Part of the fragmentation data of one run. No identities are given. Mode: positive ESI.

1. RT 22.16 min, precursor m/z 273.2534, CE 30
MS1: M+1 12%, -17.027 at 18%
# MZ rel_int
228.1971 100.0
271.2486 39.5
84.9604 38.4
52.0732 36.5

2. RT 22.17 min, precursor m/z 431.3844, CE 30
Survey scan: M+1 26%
# MZ rel_int
107.9672 100.0
95.0860 71.8
81.0703 56.3
175.1482 50.7
209.8650 49.3
107.0861 45.8
163.1483 35.3
193.1593 34.6
69.0701 34.4
377.3122 34.1
313.2883 33.8
341.2902 33.0
209.1805 32.1

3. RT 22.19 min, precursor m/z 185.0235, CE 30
# MZ rel_int
117.9797 100.0
116.9719 17.3
161.9697 14.9
99.9693 11.9
84.9602 10.7
143.9592 8.6
139.9880 5.8
143.9967 4.5
127.9752 3.2
98.9617 3.1
162.0078 2.8
140.9960 2.7

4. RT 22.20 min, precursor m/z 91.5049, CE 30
# MZ rel_int
89.0023 100.0
52.0186 57.3
79.9969 22.0
59.9304 9.3
52.0212 8.2
65.0262 5.9
73.9483 4.8

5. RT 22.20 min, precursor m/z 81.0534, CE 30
# MZ rel_int
81.0533 100.0
56.9651 67.0
54.0342 25.5
70.0127 3.2
79.0185 1.5

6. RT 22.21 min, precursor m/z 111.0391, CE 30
# MZ rel_int
88.0047 100.0
78.9993 21.7
97.0099 14.0

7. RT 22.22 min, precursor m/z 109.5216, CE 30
# MZ rel_int
77.9991 100.0
87.0045 77.9
86.9927 46.6
82.0145 36.2
67.9349 34.4
105.0035 32.8
67.0546 32.3
100.0244 28.6
68.9822 23.9

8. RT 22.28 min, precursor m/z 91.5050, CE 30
# MZ rel_int
89.0024 100.0
52.0186 71.5
79.9971 18.7
59.9305 10.0
88.0045 6.3
66.0215 4.6

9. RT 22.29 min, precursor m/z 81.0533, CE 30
# MZ rel_int
81.0533 100.0
56.9651 62.1
54.0342 16.7
79.0549 5.4
79.0179 2.5
70.0127 2.0
53.0388 1.9

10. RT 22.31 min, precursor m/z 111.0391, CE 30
# MZ rel_int
88.0047 100.0
78.9993 19.9
97.0097 13.8

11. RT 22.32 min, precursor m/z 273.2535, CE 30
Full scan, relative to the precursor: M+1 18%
# MZ rel_int
228.1958 100.0
212.7325 43.1
153.4375 42.5
126.7472 41.5
223.3046 35.7
61.8384 34.0
51.3521 33.2
249.9489 30.5

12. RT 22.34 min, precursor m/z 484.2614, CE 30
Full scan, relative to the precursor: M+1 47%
# MZ rel_int
439.2043 100.0
327.0796 35.9
383.1419 15.3
107.9670 8.6
80.9488 4.8
278.7079 4.6
343.3645 3.9
165.8101 3.8

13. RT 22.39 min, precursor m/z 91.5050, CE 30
# MZ rel_int
89.0024 100.0
52.0186 47.5
79.9971 16.7
88.0047 10.3
59.9306 9.2
65.0263 4.8
86.9417 4.5
56.9652 3.9

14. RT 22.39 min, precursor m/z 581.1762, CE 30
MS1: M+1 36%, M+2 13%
# MZ rel_int
581.1760 100.0
411.1029 57.0
197.0600 49.5
123.0241 10.1
411.1639 3.6
107.9669 2.9
141.0699 2.8
383.1058 2.2
217.7591 2.0
145.9477 1.7
64.0432 1.6

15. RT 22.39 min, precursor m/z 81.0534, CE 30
# MZ rel_int
81.0533 100.0
56.9651 65.1
54.0342 13.0
79.0546 3.2
70.0125 2.3
79.0182 2.3

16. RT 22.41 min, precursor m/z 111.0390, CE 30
# MZ rel_int
88.0047 100.0
78.9993 19.0
97.0098 12.8

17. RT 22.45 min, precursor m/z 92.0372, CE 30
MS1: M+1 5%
# MZ rel_int
52.0186 100.0
89.0024 77.4
79.9968 22.7
92.0370 16.1
59.9305 10.7
90.0008 9.6
65.0262 8.3
51.0108 5.7
73.9100 4.8
72.0076 4.5
65.9509 4.4
58.9614 4.4
80.0660 4.2

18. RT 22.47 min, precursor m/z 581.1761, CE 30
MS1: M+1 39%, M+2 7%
# MZ rel_int
581.1765 100.0
411.1032 75.5
197.0600 67.4
123.0242 13.7
383.1086 3.4
141.0699 3.3
107.9667 2.2
485.1372 1.9

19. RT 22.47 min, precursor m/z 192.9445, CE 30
# MZ rel_int
107.9669 100.0
137.0966 13.3
175.1486 9.0
133.1024 3.9
89.0075 3.6
128.0437 3.5
149.0082 3.4

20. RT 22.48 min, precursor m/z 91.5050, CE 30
# MZ rel_int
89.0024 100.0
52.0186 46.7
79.9969 21.0
59.9305 15.0
65.0261 5.0
56.9652 4.4
69.0332 4.1

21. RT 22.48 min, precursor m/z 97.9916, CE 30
# MZ rel_int
81.0705 100.0
56.9652 40.0
79.0545 14.6
56.9425 9.7

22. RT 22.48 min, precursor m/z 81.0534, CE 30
# MZ rel_int
81.0533 100.0
56.9651 69.4
54.0342 16.7
70.0124 2.4
79.0544 2.4
79.0181 2.2
53.0388 1.9

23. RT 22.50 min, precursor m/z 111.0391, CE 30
# MZ rel_int
88.0047 100.0
78.9994 20.7
97.0098 15.0

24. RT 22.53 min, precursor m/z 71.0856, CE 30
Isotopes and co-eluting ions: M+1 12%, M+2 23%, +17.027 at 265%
# MZ rel_int
51.1518 100.0
67.0771 97.8

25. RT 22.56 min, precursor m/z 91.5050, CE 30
# MZ rel_int
89.0024 100.0
52.0186 75.1
79.9969 20.3
59.9305 11.6
65.0261 7.9
88.0041 7.6

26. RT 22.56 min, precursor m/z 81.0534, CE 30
# MZ rel_int
81.0533 100.0
56.9651 55.3
54.0342 20.2
79.0544 2.5
79.0182 2.0
70.0127 1.4

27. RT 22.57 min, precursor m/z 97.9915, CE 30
# MZ rel_int
81.0705 100.0
56.9651 44.1
79.0546 10.2

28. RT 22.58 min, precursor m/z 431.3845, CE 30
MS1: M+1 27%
# MZ rel_int
95.0859 100.0
81.0704 94.3
107.9669 84.6
228.1967 59.9
173.1323 53.6
109.1018 39.6
107.0853 37.0
93.0705 30.1
67.0545 28.2
83.0862 27.5
402.9649 27.3
121.1011 26.8
128.8942 26.8

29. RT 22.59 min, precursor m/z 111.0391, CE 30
# MZ rel_int
88.0047 100.0
78.9993 18.0
97.0098 12.8

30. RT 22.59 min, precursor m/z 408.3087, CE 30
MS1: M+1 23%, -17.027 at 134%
# MZ rel_int
81.0191 100.0
250.1791 99.4
107.9669 98.8
221.1753 82.3
195.1228 52.6
94.0269 31.9
89.0600 31.2
266.1725 29.1
369.6768 20.7
97.9791 17.8
65.0016 17.5

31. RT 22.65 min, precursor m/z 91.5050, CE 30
# MZ rel_int
89.0024 100.0
52.0185 57.3
79.9970 25.6
59.9305 9.6
65.0260 5.6
73.9107 3.7

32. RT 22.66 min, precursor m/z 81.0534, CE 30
# MZ rel_int
81.0533 100.0
56.9651 65.9
54.0342 12.5
70.0127 3.0
79.0544 2.7
79.0180 2.2
54.0424 1.7

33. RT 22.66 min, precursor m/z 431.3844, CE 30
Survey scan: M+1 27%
# MZ rel_int
107.9665 100.0
81.0703 90.6
95.0858 71.5
228.1952 70.7
163.1486 45.8
193.1595 41.2
173.1327 39.0
107.0860 38.9
191.1414 36.1
175.1471 35.7
67.0544 35.2
83.0861 31.2
90.9774 27.6

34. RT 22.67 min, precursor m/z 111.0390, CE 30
# MZ rel_int
88.0047 100.0
78.9993 20.8
97.0098 15.6

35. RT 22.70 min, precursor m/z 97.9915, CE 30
# MZ rel_int
81.0705 100.0
56.9650 41.2
79.0543 14.8

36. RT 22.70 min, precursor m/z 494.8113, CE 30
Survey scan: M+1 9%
# MZ rel_int
107.9670 100.0
146.0856 60.6
222.0383 59.6

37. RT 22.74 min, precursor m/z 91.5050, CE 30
# MZ rel_int
89.0024 100.0
52.0186 62.3
59.9305 13.8
79.9971 12.8
88.0046 6.4
70.9914 4.8
65.0260 4.5
89.1185 4.4

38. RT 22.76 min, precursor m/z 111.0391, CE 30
# MZ rel_int
88.0046 100.0
78.9993 21.6
97.0098 15.5

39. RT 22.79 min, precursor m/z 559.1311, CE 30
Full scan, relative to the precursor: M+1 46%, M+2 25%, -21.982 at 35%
# MZ rel_int
559.1307 100.0
107.9665 7.0
434.0544 5.3
380.3131 4.3
123.0232 4.2
429.9614 4.1

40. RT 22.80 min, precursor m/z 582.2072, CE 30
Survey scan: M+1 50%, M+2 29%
# MZ rel_int
107.9673 100.0
283.2648 98.2
197.0606 88.0
371.1028 81.1
412.1028 79.0
416.9854 61.4
376.4227 60.2
441.2057 58.2
451.3381 57.0

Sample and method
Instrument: Thermo Q Exactive Orbitrap
Study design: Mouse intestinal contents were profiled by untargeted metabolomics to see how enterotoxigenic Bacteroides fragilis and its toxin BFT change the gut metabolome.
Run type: pooled QC
Sample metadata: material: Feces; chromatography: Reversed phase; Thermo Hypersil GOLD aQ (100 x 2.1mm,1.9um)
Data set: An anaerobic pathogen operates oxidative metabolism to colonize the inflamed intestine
